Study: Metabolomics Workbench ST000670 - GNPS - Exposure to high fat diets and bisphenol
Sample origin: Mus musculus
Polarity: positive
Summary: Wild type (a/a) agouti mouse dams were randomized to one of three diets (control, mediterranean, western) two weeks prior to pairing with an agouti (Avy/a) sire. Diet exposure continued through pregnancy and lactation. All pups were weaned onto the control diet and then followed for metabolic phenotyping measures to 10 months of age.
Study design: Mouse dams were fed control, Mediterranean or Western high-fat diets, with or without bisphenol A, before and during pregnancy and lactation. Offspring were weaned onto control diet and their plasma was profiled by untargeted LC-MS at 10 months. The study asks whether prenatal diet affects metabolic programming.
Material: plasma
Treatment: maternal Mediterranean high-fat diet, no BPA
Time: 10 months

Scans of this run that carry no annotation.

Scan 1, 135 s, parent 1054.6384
- >20%: 524.371
- 5-20%: 184.073 / 818.555 / 1054.638
- <5%: 506.359 / 721.507

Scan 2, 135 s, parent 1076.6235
- >20%: 546.353 / 1076.620
- 5-20%: 524.371
- <5%: 184.073 / 487.280 / 1054.634 / 1054.741

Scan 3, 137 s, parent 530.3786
- >20%: 471.306 / 522.355 / 530.378
- 5-20%: 184.073 / 341.302
- <5%: 131.008 / 274.270 / 274.284 / 285.277 / 291.288 / 337.273 / 339.286 / 347.312 / 355.284 / 427.277 / 504.346 / 523.361 / 528.685

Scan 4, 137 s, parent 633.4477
- >20%: 628.498 / 633.453
- 5-20%: 415.252 / 573.413
- <5%: 133.085 / 177.111 / 327.204 / 355.279 / 371.230 / 487.280 / 546.350 / 551.432 / 591.421 / 591.436 / 611.474 / 616.173 / 628.344 / 631.437

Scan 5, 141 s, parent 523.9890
- >20%: 104.108 / 184.073 / 506.359
- 5-20%: 86.098 / 125.000 / 258.110 / 341.305 / 447.286
- <5%: 60.083 / 163.015 / 166.062 / 184.960 / 523.984

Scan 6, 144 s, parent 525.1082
- >20%: 104.108 / 184.073 / 185.076 / 507.363
- 5-20%: 86.098 / 105.111 / 125.000 / 342.308 / 506.360
- <5%: 60.083 / 87.101 / 166.062 / 258.110 / 259.113 / 341.305 / 447.286 / 448.289

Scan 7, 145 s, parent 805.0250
- >20%: 805.026
- 5-20%: 104.107 / 327.201 / 540.444 / 543.343
- <5%: 133.085 / 177.112 / 341.304 / 506.358 / 513.809 / 523.420 / 524.370 / 538.383 / 543.846 / 562.325 / 583.209 / 802.431 / 802.469

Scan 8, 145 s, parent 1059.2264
- >20%: 524.370 / 805.027 / 805.528 / 1047.733 / 1048.737 / 1059.223
- 5-20%: 525.373 / 546.350 / 547.355 / 1049.742
- <5%: 104.107 / 184.072 / 487.277 / 506.359 / 526.376 / 538.386 / 543.344 / 627.469

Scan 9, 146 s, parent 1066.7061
- >20%: 1059.223 / 1066.710
- 5-20%: 805.025 / 1047.733 / 1059.725
- <5%: 104.107 / 524.369 / 525.373 / 538.385 / 543.343 / 546.352 / 562.325 / 805.529 / 982.572 / 1048.736 / 1058.721 / 1063.284

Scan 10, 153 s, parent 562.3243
- >20%: 562.328
- 5-20%: 501.377 / 503.254
- <5%: 104.107 / 545.289 / 560.532

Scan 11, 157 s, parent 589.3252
- >20%: 219.174 / 583.383 / 589.327
- 5-20%: 59.062
- <5%: 163.113 / 203.143 / 510.288 / 550.382 / 566.359 / 572.365 / 583.244

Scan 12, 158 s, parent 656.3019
- >20%: 583.248 / 639.309
- 5-20%: 527.186 / 582.245 / 638.307
- <5%: 337.023 / 393.086 / 394.089 / 525.179 / 526.183 / 581.241 / 637.303

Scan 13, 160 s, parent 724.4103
- >20%: 88.113 / 724.408
- 5-20%: 675.259
- <5%: 88.076 / 637.306

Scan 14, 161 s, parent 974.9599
- >20%: 637.305 / 638.309 / 659.287 / 974.961
- 5-20%: 581.241 / 639.311 / 654.331 / 660.289 / 738.411
- <5%: 525.179 / 582.245 / 583.248 / 640.313 / 641.314 / 655.333 / 656.338 / 657.338 / 966.449

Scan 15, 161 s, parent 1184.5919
- >20%: 531.274 / 1184.601
- 5-20%: 548.301 / 637.305 / 659.285 / 974.962
- <5%: 119.085 / 263.128 / 307.117 / 397.201 / 411.179 / 546.351 / 547.355 / 581.242 / 638.309 / 654.330 / 975.462

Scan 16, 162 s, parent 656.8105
- >20%: 583.249 / 637.305 / 639.312 / 640.314
- 5-20%: 527.185 / 581.242 / 582.245 / 584.251 / 638.308 / 654.330 / 656.810
- <5%: 337.023 / 338.027 / 393.086 / 394.089 / 395.091 / 525.179 / 526.183

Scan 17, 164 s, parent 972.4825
- >20%: 637.304 / 654.331 / 972.483
- 5-20%: 581.242 / 638.310
- <5%: 525.179 / 582.245 / 655.334

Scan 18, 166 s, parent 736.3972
- >20%: 525.179 / 581.242 / 637.305
- 5-20%: 337.024 / 393.086 / 469.117
- <5%: 100.113 / 379.281 / 380.283

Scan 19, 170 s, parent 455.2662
- >20%: 321.208 / 339.221 / 379.278 / 395.249 / 455.267
- 5-20%: 323.255 / 353.242 / 357.237 / 391.280 / 397.200 / 397.261
- <5%: 149.022 / 263.134 / 335.233 / 381.252 / 381.268 / 413.260 / 414.276

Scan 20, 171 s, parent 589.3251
- >20%: 59.062 / 531.273 / 589.326
- 5-20%: 119.086 / 263.128 / 397.200 / 576.332
- <5%: 133.065 / 135.080 / 173.101 / 184.072 / 243.102 / 279.121 / 307.115 / 411.180 / 553.252 / 569.233 / 576.397

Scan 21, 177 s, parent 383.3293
- >20%: 265.252 / 339.289 / 357.298 / 383.330
- 5-20%: 247.243 / 374.326
- <5%: 59.063 / 81.070 / 117.072 / 135.116 / 147.116 / 149.132 / 163.149 / 183.119 / 283.263 / 341.006 / 341.238 / 365.322

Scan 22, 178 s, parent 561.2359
- >20%: 539.255 / 561.238
- 5-20%: 159.081 / 373.099 / 483.193 / 556.274 / 556.437
- <5%: 175.015 / 231.079 / 253.121 / 301.054 / 357.068 / 371.095 / 371.223 / 502.292 / 556.318 / 556.371 / 559.427

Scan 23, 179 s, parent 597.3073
- >20%: 561.237 / 597.308
- 5-20%: 59.062 / 539.257 / 561.374
- <5%: 455.133 / 473.149 / 483.201 / 501.300 / 502.288 / 502.311 / 537.277 / 556.267 / 556.446 / 561.128 / 561.422 / 561.496 / 562.487

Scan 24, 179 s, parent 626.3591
- >20%: 88.113 / 597.310 / 626.361
- 5-20%: 561.238 / 597.452
- <5%: 219.174 / 455.140 / 463.210 / 463.256 / 481.251 / 493.227 / 525.365 / 537.286 / 539.255 / 539.388 / 566.309 / 597.227 / 609.393

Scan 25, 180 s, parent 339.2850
- >20%: 195.015 / 237.026 / 292.987 / 339.289
- 5-20%: 55.060 / 59.062 / 69.072 / 127.086 / 141.107 / 142.089 / 149.136 / 237.066 / 251.046 / 256.130 / 256.961 / 296.015
- <5%: 81.077 / 153.068

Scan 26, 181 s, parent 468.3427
- >20%: 379.282 / 468.344
- 5-20%: 283.175 / 425.301 / 451.368
- <5%: 62.061 / 133.085 / 327.324 / 433.366 / 450.337 / 451.229

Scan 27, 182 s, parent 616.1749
- >20%: 554.258 / 616.176
- 5-20%: 355.069 / 371.101 / 557.161
- <5%: 223.061 / 225.041 / 285.007 / 299.061 / 373.081 / 419.179 / 420.184 / 429.090 / 498.150 / 519.135 / 537.144 / 553.256 / 554.173

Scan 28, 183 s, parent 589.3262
- >20%: 59.062 / 531.271 / 589.326
- 5-20%: 263.128 / 576.334
- <5%: 119.085 / 133.063 / 235.148 / 277.107 / 307.116 / 397.201 / 411.178 / 587.454

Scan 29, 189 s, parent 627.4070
- >20%: 165.090 / 431.389 / 624.446
- 5-20%: 219.173 / 607.422 / 627.415
- <5%: 141.018 / 166.094 / 341.123 / 429.374 / 430.019 / 432.389 / 433.400 / 434.393 / 568.373 / 607.451 / 610.398 / 622.444

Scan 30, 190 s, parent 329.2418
- >20%: 327.288 / 329.243
- 5-20%: 327.081
- <5%: 98.984 / 127.086 / 130.159 / 233.037 / 271.260 / 302.310 / 312.221 / 327.163 / 327.186 / 327.255

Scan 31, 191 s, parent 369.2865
- >20%: 327.289 / 345.300 / 369.288
- 5-20%: 253.252 / 271.261 / 351.308 / 362.329
- <5%: 235.240 / 271.285 / 326.283 / 327.202 / 327.238 / 362.236

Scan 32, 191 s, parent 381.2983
- >20%: 327.288 / 369.288 / 381.293
- 5-20%: 253.248 / 345.301 / 369.217
- <5%: 177.189 / 271.267 / 341.236 / 351.310 / 362.329 / 369.162 / 369.236 / 369.318

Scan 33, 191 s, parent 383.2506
- >20%: 341.237 / 359.246 / 383.254
- 5-20%: 323.226 / 327.290 / 369.290 / 381.298
- <5%: 253.251 / 322.288 / 340.149 / 340.192 / 342.239 / 345.298 / 364.248 / 377.259 / 381.169 / 381.226 / 381.274

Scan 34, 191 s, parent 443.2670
- >20%: 341.236 / 359.247 / 383.251 / 443.267
- 5-20%: 323.225 / 327.220 / 345.230 / 383.334 / 401.257 / 401.297
- <5%: 289.171 / 309.212 / 355.249 / 369.286 / 373.262 / 381.298 / 382.249 / 383.302

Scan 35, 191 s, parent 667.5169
- >20%: 574.384 / 667.519
- 5-20%: 327.220 / 341.237 / 345.231 / 359.248 / 515.310 / 607.495
- <5%: 146.980 / 309.211 / 323.226 / 369.335 / 383.247 / 401.258 / 401.290 / 443.266 / 443.322 / 665.367

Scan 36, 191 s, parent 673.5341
- >20%: 329.242 / 667.514 / 673.533
- 5-20%: 327.221 / 341.237 / 345.231 / 367.280 / 574.381 / 607.495
- <5%: 359.245 / 383.247 / 383.289 / 389.261 / 401.281 / 515.306 / 613.505 / 631.511 / 667.353

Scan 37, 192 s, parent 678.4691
- >20%: 184.072 / 329.241 / 673.532 / 678.468
- 5-20%: 367.282 / 618.183 / 667.517
- <5%: 315.229 / 327.227 / 328.201 / 341.240 / 359.247 / 389.257 / 389.275 / 574.375 / 631.507 / 676.320

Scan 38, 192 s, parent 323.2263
- >20%: 323.228
- 5-20%: 159.029
- <5%: 84.084 / 127.088 / 271.160

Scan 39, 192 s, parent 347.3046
- >20%: 341.235
- 5-20%: 261.133 / 323.225 / 329.288 / 347.305
- <5%: 57.073 / 57.083 / 110.104 / 118.085 / 265.130 / 287.228 / 305.198 / 305.263 / 305.987 / 323.143 / 323.261 / 323.308 / 329.311

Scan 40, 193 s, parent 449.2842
- >20%: 367.282 / 413.266
- 5-20%: 59.064 / 117.011 / 189.015 / 243.018 / 301.139 / 407.266 / 413.327 / 417.154 / 449.287
- <5%: 147.019 / 149.022 / 165.030 / 361.095 / 389.264 / 391.285 / 391.305

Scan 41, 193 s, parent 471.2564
- >20%: 367.282 / 413.268 / 449.184 / 471.255
- 5-20%: 243.020 / 389.260 / 413.285 / 449.290
- <5%: 147.019 / 301.134 / 315.216 / 353.306 / 367.302 / 411.249 / 413.331 / 417.159 / 449.268 / 449.338

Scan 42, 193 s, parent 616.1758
- >20%: 219.173 / 597.399 / 616.175
- <5%: 163.111 / 203.143 / 557.158 / 580.364 / 580.389 / 597.437

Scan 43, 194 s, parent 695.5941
- >20%: 351.307 / 695.600
- 5-20%: 629.476 / 689.505
- <5%: 345.219 / 350.300 / 369.317 / 580.531 / 597.395 / 616.178 / 616.349 / 647.483

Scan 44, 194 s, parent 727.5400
- >20%: 443.266 / 667.517 / 719.559
- 5-20%: 327.220 / 345.229 / 383.251 / 607.494 / 727.538
- <5%: 309.211 / 341.236 / 351.308 / 359.244 / 401.257 / 461.274 / 625.505 / 685.531 / 695.591 / 719.338

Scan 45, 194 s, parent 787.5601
- >20%: 443.267 / 667.515 / 719.559 / 787.560
- 5-20%: 327.219 / 341.236 / 345.230 / 359.245 / 383.249 / 607.495 / 727.535
- <5%: 309.207 / 401.255 / 461.280 / 503.324 / 635.493 / 653.502 / 668.520

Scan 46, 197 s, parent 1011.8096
- >20%: 667.517 / 1011.809
- 5-20%: 727.538
- <5%: 327.219 / 345.230 / 383.247 / 401.257 / 635.491 / 653.501 / 685.526 / 951.706 / 951.789

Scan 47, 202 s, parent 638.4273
- >20%: 582.280 / 625.430 / 638.424
- 5-20%: 59.062 / 165.032 / 297.126 / 353.189 / 354.192 / 526.221 / 582.247
- <5%: 184.073 / 393.081 / 526.186 / 565.206 / 575.397 / 621.313 / 625.307 / 625.355

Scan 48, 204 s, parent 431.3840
- >20%: 383.329 / 431.384
- 5-20%: 175.146 / 193.157 / 228.197 / 244.189 / 341.234
- <5%: 125.098 / 161.036 / 163.147 / 181.157 / 209.153 / 211.175 / 245.171 / 361.032 / 365.322 / 367.249 / 383.248

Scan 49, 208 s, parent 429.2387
- >20%: 284.294 / 425.323 / 429.240
- <5%: 59.060 / 59.070

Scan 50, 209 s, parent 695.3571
- >20%: 637.307 / 659.294 / 695.356
- 5-20%: 59.062 / 581.250 / 654.331
- <5%: 297.129 / 353.187 / 525.187 / 580.530 / 580.553 / 635.161 / 654.294 / 654.362 / 657.196 / 659.390 / 677.301 / 693.164

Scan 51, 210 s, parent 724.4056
- >20%: 637.317 / 659.304 / 695.361
- 5-20%: 88.113 / 580.537 / 659.394 / 677.311
- <5%: 149.019 / 407.252 / 449.158 / 581.232 / 581.277 / 621.132 / 635.274 / 637.357 / 654.326 / 654.362 / 665.436

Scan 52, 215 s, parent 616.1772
- >20%: 149.023 / 616.175
- 5-20%: 391.283 / 557.164
- <5%: 121.028 / 167.034 / 191.071 / 209.081 / 279.159 / 498.149 / 543.141 / 614.213

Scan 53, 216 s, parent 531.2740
- >20%: 119.085 / 149.022 / 391.284 / 436.344 / 531.270
- 5-20%: 133.064 / 167.033 / 243.103 / 307.115 / 397.197 / 411.178
- <5%: 117.066 / 135.079 / 199.105 / 235.147 / 263.129 / 279.159 / 436.259

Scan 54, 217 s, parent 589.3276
- >20%: 59.062 / 531.272 / 548.461 / 589.326
- 5-20%: 251.200 / 279.231 / 513.429 / 531.440 / 548.366
- <5%: 133.062 / 261.225 / 263.126 / 383.325 / 397.205 / 529.346 / 548.292 / 548.310 / 548.390

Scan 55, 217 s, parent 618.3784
- >20%: 88.113 / 589.323 / 618.378
- 5-20%: 228.270 / 531.270 / 531.433 / 577.197 / 589.451
- <5%: 88.074 / 119.082 / 383.347 / 411.302 / 416.355 / 548.480 / 558.167 / 559.163 / 589.429 / 601.377

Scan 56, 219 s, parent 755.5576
- >20%: 462.266 / 480.277 / 498.288 / 702.513 / 738.533 / 755.557
- 5-20%: 126.020 / 177.091 / 337.253 / 355.263
- <5%: 319.243 / 365.137 / 397.293 / 415.303 / 503.283 / 695.374 / 702.403 / 720.523

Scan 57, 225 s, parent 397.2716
- >20%: 173.041 / 267.268 / 285.170 / 298.308 / 299.318 / 303.181 / 316.297 / 337.201 / 341.234 / 341.306 / 342.095 / 352.357 / 355.250 / 359.203 / 359.253 / 359.296 / 359.315 / 373.262

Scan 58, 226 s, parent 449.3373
- >20%: 59.062 / 149.023 / 449.335
- 5-20%: 167.033 / 391.282
- <5%: 121.028 / 191.069 / 209.078 / 279.158

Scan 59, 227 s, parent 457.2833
- >20%: 341.233 / 345.161 / 359.246 / 401.223 / 449.339 / 457.283
- 5-20%: 173.041 / 191.050 / 289.099 / 323.227 / 355.255 / 391.293 / 397.257 / 397.291 / 414.295 / 415.301 / 449.291 / 449.404

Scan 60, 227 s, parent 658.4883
- >20%: 177.090 / 658.487
- 5-20%: 459.261
- <5%: 133.063 / 133.084 / 221.116 / 309.167 / 490.383 / 490.398 / 555.267 / 598.423 / 617.182 / 656.363

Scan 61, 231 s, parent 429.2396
- >20%: 381.297 / 381.382 / 429.239
- 5-20%: 336.323 / 358.304
- <5%: 59.063 / 88.112 / 147.139 / 165.105 / 190.954 / 208.968 / 256.985 / 301.291 / 364.322 / 381.234 / 382.363 / 383.330 / 386.987

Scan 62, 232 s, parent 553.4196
- >20%: 517.350 / 553.415
- 5-20%: 59.061
- <5%: 429.247 / 473.366 / 489.353 / 493.350 / 520.208

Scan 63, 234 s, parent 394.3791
- >20%: 59.062 / 394.376
- 5-20%: 149.022 / 150.026 / 151.027 / 195.121 / 341.354 / 374.280
- <5%: 152.032 / 167.036 / 168.035 / 169.041 / 263.172 / 282.166 / 352.211 / 358.312 / 358.342 / 377.323

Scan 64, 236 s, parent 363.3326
- >20%: 363.335
- 5-20%: 279.012 / 346.014
- <5%: 123.080 / 149.021 / 183.036 / 216.982 / 234.995 / 251.048 / 277.044 / 278.965 / 280.163 / 280.178 / 286.218 / 302.018 / 319.034 / 320.919 / 346.307

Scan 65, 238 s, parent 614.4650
- >20%: 177.090 / 614.461
- 5-20%: 415.231 / 496.342 / 496.377
- <5%: 133.063 / 184.072 / 283.176 / 355.352 / 414.270 / 453.332 / 461.358 / 478.357 / 478.376 / 496.275 / 496.428 / 507.062 / 555.335

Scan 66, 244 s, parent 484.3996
- >20%: 333.315 / 351.326 / 439.341 / 484.398
- 5-20%: 315.303 / 361.309 / 379.319 / 456.373 / 467.326
- <5%: 101.060 / 175.160 / 335.332 / 383.325 / 395.347 / 415.274 / 421.329 / 467.289 / 467.368

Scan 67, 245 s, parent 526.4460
- >20%: 88.113 / 526.445
- 5-20%: 184.072 / 185.077 / 327.202 / 497.341 / 497.396
- <5%: 133.084 / 136.085 / 184.091 / 186.077 / 413.288 / 414.272 / 415.266 / 473.472 / 508.375 / 509.401 / 524.703

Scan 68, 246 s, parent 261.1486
- >20%: 98.976 / 112.930 / 116.984 / 141.003 / 177.040 / 195.053 / 196.021 / 237.029 / 238.066
- 5-20%: 99.981 / 134.997 / 159.013 / 177.071 / 178.007 / 178.052 / 179.067 / 195.014 / 201.061

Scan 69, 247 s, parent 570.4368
- >20%: 177.090 / 570.435
- 5-20%: 133.064 / 325.306 / 371.207
- <5%: 101.062 / 180.103 / 184.072 / 195.184 / 227.203 / 269.249 / 307.299 / 342.206 / 342.338 / 413.265 / 553.453 / 568.623

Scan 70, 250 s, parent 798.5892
- >20%: 149.023 / 391.283
- 5-20%: 167.033 / 279.158 / 326.340
- <5%: 113.133 / 184.073 / 261.148

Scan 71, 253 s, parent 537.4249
- >20%: 59.062 / 537.424
- <5%: 147.112 / 299.061 / 375.284 / 391.246 / 417.286 / 435.298 / 451.268 / 451.309 / 477.291

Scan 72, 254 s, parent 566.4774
- >20%: 88.112 / 326.343 / 369.349 / 371.312 / 566.475
- 5-20%: 259.191 / 350.340 / 353.277 / 371.193 / 371.333 / 479.382 / 506.197 / 507.244 / 549.465
- <5%: 88.077 / 178.163 / 329.049 / 387.307

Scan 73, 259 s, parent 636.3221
- >20%: 580.430 / 619.293
- 5-20%: 184.072 / 562.422 / 589.283 / 636.321
- <5%: 117.010 / 361.158 / 397.365 / 563.230

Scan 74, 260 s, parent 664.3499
- >20%: 619.293 / 664.350
- 5-20%: 580.437 / 589.283 / 636.318
- <5%: 361.155 / 417.216 / 507.173 / 533.218 / 563.232 / 606.443 / 636.355
